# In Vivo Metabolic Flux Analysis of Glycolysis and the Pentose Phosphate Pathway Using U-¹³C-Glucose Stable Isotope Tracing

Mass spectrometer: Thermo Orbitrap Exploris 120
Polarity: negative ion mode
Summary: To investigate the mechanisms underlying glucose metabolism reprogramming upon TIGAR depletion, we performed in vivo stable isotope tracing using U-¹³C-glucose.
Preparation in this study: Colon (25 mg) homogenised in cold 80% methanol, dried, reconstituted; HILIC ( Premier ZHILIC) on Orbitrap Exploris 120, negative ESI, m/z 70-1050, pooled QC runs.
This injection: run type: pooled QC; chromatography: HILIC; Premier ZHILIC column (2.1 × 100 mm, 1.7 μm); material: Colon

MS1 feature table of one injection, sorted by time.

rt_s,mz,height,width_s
32,89.0145,1.9e4,2
33,93.0345,1.5e5,2
33,79.9573,4.8e4,2
33,141.0921,4.7e4,2
33,149.0608,4.7e4,2
33,143.0714,2.8e4,16
33,91.0301,2.1e4,20
33,88.0404,9.7e4,9
33,94.0298,4.2e4,3
33,87.0451,2.4e4,2
33,125.9001,2.1e4,11
33,84.9907,8.9e4,6
33,104.0128,5.9e4,8
33,74.0247,5.1e4,2
33,159.1026,4.4e4,2
33,114.0561,3.7e4,20
33,126.0308,3.3e4,3
34,89.0244,1.9e5,4
34,128.0353,8.9e4,5
34,116.0717,5.3e4,27
34,80.9652,3.5e4,4
34,141.0169,2.2e5,5
34,135.8948,9.1e4,7
34,136.0264,4.1e4,4
34,79.0176,3.2e4,17
34,76.9700,2.9e4,2
35,126.0309,3.4e4,3
35,115.0401,3.2e4,5
35,151.0402,2.4e4,7
35,156.1030,1.9e4,11
35,109.0296,3.1e4,2
36,130.0873,9.4e4,5
36,121.0408,8.0e4,4
36,95.0250,1.2e5,1
36,145.0268,7.0e4,5
36,80.9168,3.3e4,5
36,90.0097,2.3e4,5
37,74.0247,5.3e4,3
37,126.9050,2.6e4,4
37,125.0357,2.0e5,4
37,95.0251,1.9e5,2
37,94.9806,7.7e4,4
38,135.8948,9.5e4,7
38,117.9287,9.0e4,6
38,146.9659,5.6e4,4
38,96.0091,2.8e4,6
38,90.0097,2.1e4,1
38,121.0156,8.6e4,6
38,92.0128,3.4e4,8
38,80.9168,3.3e4,2
38,135.9710,2.7e4,3
39,94.9806,7.7e4,3
39,74.0247,5.1e4,2
39,118.9269,2.6e4,6
40,129.0921,7.5e4,9
40,108.0203,3.0e4,3
40,89.0244,1.7e5,6
40,126.0309,3.1e4,4
41,135.0424,1.1e5,10
41,80.9168,4.6e4,2
41,78.9189,4.6e4,11
41,74.0247,5.1e4,4
42,141.0169,2.4e5,7
42,104.0128,5.7e4,2
42,112.0153,4.1e4,4
42,108.0315,3.3e4,25
42,76.9700,3.3e4,3
42,124.0074,4.5e4,20
42,71.0139,4.2e4,5
42,99.9257,3.1e4,3
42,151.0513,2.3e4,4
42,105.9201,2.2e4,2
43,142.9986,2.3e4,3
43,94.9806,9.1e4,4
43,93.0345,2.9e4,1
43,114.0197,2.3e4,3
44,135.8948,7.0e4,2
44,71.0139,4.3e4,2
44,118.9269,3.2e4,4
44,141.0169,2.5e5,2
44,137.0244,2.3e5,3
44,130.0873,8.8e4,5
44,116.9307,2.1e4,3
45,85.0296,7.1e4,3
45,74.0247,5.2e4,6
45,115.0764,4.4e4,2
46,80.0016,9.8e4,10
46,94.9806,8.2e4,8
46,135.8948,6.2e4,12
46,159.1026,5.6e4,8
46,155.0713,4.2e4,4
46,132.0819,2.1e4,7
47,154.0635,4.3e4,5
47,128.0353,8.4e4,9
47,96.0091,3.3e4,16
48,80.0016,1.2e5,1
48,80.9168,7.0e4,7
48,145.0870,6.1e4,7
48,96.0203,2.4e5,2
48,112.0170,1.8e5,3
